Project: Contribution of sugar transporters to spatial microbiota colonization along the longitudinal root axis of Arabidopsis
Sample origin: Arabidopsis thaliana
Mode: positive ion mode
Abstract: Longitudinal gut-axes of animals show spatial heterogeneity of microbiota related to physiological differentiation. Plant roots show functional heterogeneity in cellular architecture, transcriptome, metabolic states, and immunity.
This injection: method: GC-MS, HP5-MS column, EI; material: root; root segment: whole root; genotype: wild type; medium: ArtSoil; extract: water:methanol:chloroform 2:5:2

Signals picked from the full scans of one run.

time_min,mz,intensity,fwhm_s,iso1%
23.35,67.053,2.6e4,2,9
23.35,143.085,2.6e4,2,-
23.35,109.100,2.4e4,2,-
23.35,121.099,2.3e4,2,-
23.35,97.100,2.3e4,2,9
23.35,215.176,2.3e4,2,21
23.35,173.130,2.2e4,2,21
23.35,157.099,2.1e4,2,-
23.35,282.230,2.1e4,2,-
23.35,354.324,2.1e4,2,-
23.35,199.146,1.8e4,2,-
23.35,135.114,1.8e4,2,17
23.35,117.068,1.7e4,2,-
23.35,469.381,1.7e4,2,39
23.35,372.280,1.7e4,2,35
23.35,343.241,1.7e4,2,-
23.35,254.198,1.6e4,2,-
23.35,211.146,1.5e4,2,-
23.35,257.222,1.5e4,2,22
23.35,171.115,1.5e4,2,-
23.35,271.238,1.4e4,2,25
23.35,120.091,1.4e4,2,-
23.35,123.115,1.4e4,2,17
23.35,352.306,1.3e4,2,-
23.35,155.086,1.3e4,2,-
23.35,160.120,1.2e4,2,-
23.35,146.105,1.2e4,2,-
23.35,158.106,1.2e4,2,-
23.35,227.176,1.2e4,2,-
23.35,149.130,1.1e4,2,18
23.35,187.146,1.1e4,2,-
23.35,344.246,1.1e4,2,-
23.35,228.184,1.1e4,2,-
23.35,239.177,1.0e4,2,-
23.35,71.085,1.0e4,2,8
23.35,241.192,1.0e4,2,-
23.35,175.146,9.3e3,2,-
23.35,169.100,9.2e3,2,-
23.35,353.314,8.8e3,2,-
23.35,243.207,8.6e3,2,22
23.35,229.191,8.4e3,2,19
23.35,295.239,8.0e3,2,-
23.35,240.183,7.9e3,2,-
23.35,137.130,7.8e3,2,-
23.35,212.152,7.4e3,2,-
23.35,163.145,7.0e3,2,-
23.35,94.075,6.7e3,2,-
23.35,96.090,6.7e3,2,-
23.35,345.252,6.7e3,2,32
23.35,296.245,6.6e3,2,34
23.35,115.054,6.2e3,2,-
23.35,309.254,5.8e3,2,-
23.35,139.146,5.7e3,2,18
23.35,200.151,5.5e3,2,-
23.35,183.115,5.3e3,2,-
23.35,61.010,4.9e3,3,-
23.35,366.323,4.9e3,2,-
23.35,118.075,4.7e3,2,-
23.35,186.136,4.4e3,2,-
23.35,110.106,4.3e3,2,-
23.35,365.315,4.2e3,2,-
23.35,128.060,4.1e3,2,-
23.35,103.054,3.9e3,4,-
23.35,242.198,3.8e3,2,-
23.35,198.135,3.6e3,2,-
23.35,188.151,3.6e3,2,-
23.35,141.069,3.4e3,2,-
23.35,329.226,3.1e3,2,-
23.36,327.023,9.7e3,22,-
23.36,163.146,6.4e3,3,-
23.36,108.090,6.1e3,2,-
23.36,273.254,5.3e3,2,25
23.36,330.233,4.3e3,2,-
23.36,386.296,4.3e3,2,40
23.36,203.176,4.1e3,2,22
23.36,111.115,3.4e3,2,-
23.36,197.075,3.2e3,24,23
23.41,327.024,9.5e3,5,-
23.46,328.030,3.2e3,4,-
23.48,327.029,9.3e3,1,-
23.48,328.024,3.1e3,1,-
23.53,393.155,8.7e3,2,39
23.53,217.090,8.6e3,7,-
23.53,450.205,6.3e3,2,42
23.53,361.163,4.1e3,3,-
23.53,321.119,3.3e3,2,-
23.54,346.083,3.4e3,37,-
23.54,324.985,5.1e3,65,37
23.55,221.082,2.0e4,3,25
23.55,295.099,5.6e3,3,-
23.55,400.986,3.7e3,7,-
23.55,355.066,2.7e4,4,37
23.55,327.028,9.0e3,1,34
23.55,369.116,3.5e3,3,-
23.55,429.083,2.5e4,4,43
23.55,503.101,9.5e3,3,47
23.55,326.966,6.3e3,1,-
23.55,343.024,5.2e3,4,-
23.56,267.003,7.5e3,21,-
23.60,327.021,9.6e3,7,-
23.60,343.030,3.8e3,2,-
23.62,217.090,4.6e3,2,-
23.64,192.996,3.7e3,2,-
23.71,343.032,3.5e3,1,-
23.72,192.994,4.1e3,14,-
23.74,103.054,5.2e3,3,-
23.74,343.029,3.7e3,7,-
23.74,197.075,3.4e3,84,-
23.74,243.206,3.2e3,2,-
23.74,328.029,3.1e3,2,-
23.74,71.085,2.6e4,2,7
23.74,148.121,1.9e4,2,-
23.74,77.035,1.9e4,3,-
23.74,355.331,1.8e4,2,-
23.74,201.161,1.8e4,2,22
23.74,189.161,1.8e4,2,19
23.74,171.115,1.6e4,2,-
23.74,214.167,1.3e4,2,-
23.74,158.106,1.1e4,2,-
23.74,303.299,1.1e4,2,25
23.74,273.254,9.0e3,2,-
23.74,288.277,8.3e3,2,-
23.74,283.238,8.1e3,2,-
23.74,151.145,7.8e3,2,17
23.74,156.090,6.2e3,2,-
23.74,482.388,5.9e3,2,46
23.74,221.223,5.6e3,2,-
23.74,196.124,5.3e3,2,-
23.74,182.109,5.0e3,2,-
23.74,253.192,5.0e3,2,-
23.74,207.206,4.8e3,2,22
23.74,370.355,4.7e3,2,-
23.74,219.206,4.6e3,2,-
23.74,341.315,4.6e3,2,-
23.74,257.219,4.2e3,2,-
23.74,104.060,3.9e3,2,-
23.74,254.199,3.6e3,2,-
23.74,168.093,3.3e3,2,-
23.74,284.243,3.2e3,2,-
23.74,217.192,2.8e4,2,19
23.74,203.177,2.6e4,2,18
23.74,117.068,2.6e4,2,-
23.74,123.115,2.5e4,2,12
23.74,155.087,2.4e4,2,-
23.74,146.106,2.3e4,2,-
23.74,157.099,2.2e4,2,-
23.74,175.146,2.2e4,2,20
23.74,83.084,2.2e4,2,9
23.74,97.100,2.1e4,2,9
23.74,85.100,2.0e4,2,10
23.74,215.177,2.0e4,2,-
23.74,177.162,2.0e4,2,18
23.74,199.146,1.8e4,2,-
23.74,111.115,1.8e4,2,11
23.74,185.130,1.6e4,2,-
23.74,329.316,1.6e4,2,29
23.74,134.106,1.6e4,2,-
23.74,106.074,1.5e4,2,-
23.74,354.324,1.4e4,2,-
23.74,261.254,1.4e4,2,21
23.74,247.239,1.4e4,2,25
23.74,259.239,1.4e4,2,24
23.74,162.136,1.4e4,2,-
23.74,108.090,1.4e4,2,-
23.74,137.130,1.4e4,2,18
23.74,174.137,1.4e4,2,-
23.74,144.090,1.3e4,2,-
23.74,229.192,1.3e4,2,21
23.74,187.146,1.3e4,2,-
23.74,368.339,1.1e4,2,31
23.74,92.059,1.1e4,2,-
23.74,118.075,1.0e4,2,-
23.74,227.176,1.0e4,2,-
23.74,287.269,1.0e4,2,-
23.74,191.177,9.9e3,2,21
23.74,228.184,9.8e3,2,-
23.74,115.054,9.7e3,2,-
23.74,367.332,9.6e3,2,-
23.74,169.101,9.5e3,2,-
23.74,94.075,9.3e3,2,-
23.74,274.261,9.2e3,2,-
23.74,136.121,9.2e3,2,-
23.74,241.192,9.1e3,2,-
23.74,395.363,8.5e3,2,-
23.74,125.131,8.4e3,2,12
23.74,200.152,8.1e3,2,-
23.74,231.208,7.8e3,2,23
23.74,197.130,7.8e3,2,-
23.74,302.292,7.7e3,2,-
23.74,234.231,7.1e3,2,-
23.74,345.256,7.0e3,2,32
23.74,172.121,6.9e3,2,-
23.74,61.010,6.6e3,2,-
23.74,233.223,6.5e3,2,-
23.74,205.192,5.8e3,2,18
23.74,128.060,5.6e3,2,-
23.74,216.182,5.5e3,2,-
23.74,181.102,5.5e3,2,-
23.74,142.076,5.5e3,2,-
23.74,301.285,5.4e3,2,-
